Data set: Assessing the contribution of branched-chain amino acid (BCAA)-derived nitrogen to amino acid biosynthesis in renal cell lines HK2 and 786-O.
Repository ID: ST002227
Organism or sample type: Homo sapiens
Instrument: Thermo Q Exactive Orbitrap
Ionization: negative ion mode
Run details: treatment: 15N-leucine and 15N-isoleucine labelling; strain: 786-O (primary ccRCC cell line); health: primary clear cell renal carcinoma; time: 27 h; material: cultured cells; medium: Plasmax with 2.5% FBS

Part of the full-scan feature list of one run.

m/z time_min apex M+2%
76.970 23.98 1.5e5 -
219.207 24.00 5.6e4 -
138.019 24.02 6.2e5 -
146.965 24.06 6.6e5 -
76.970 24.06 1.5e5 -
121.029 24.10 6.4e5 -
126.905 24.15 1.2e5 -
154.947 24.21 4.8e5 -
102.056 24.30 2.0e5 -
76.970 24.30 1.6e5 -
138.019 24.32 6.1e5 -
94.993 24.41 1.1e5 -
154.947 24.47 4.8e5 -
78.919 24.47 1.2e5 -
146.965 24.54 7.3e5 -
76.970 24.62 1.4e5 -
76.970 24.73 1.5e5 -
78.919 24.82 1.2e5 -
138.019 24.90 6.4e5 -
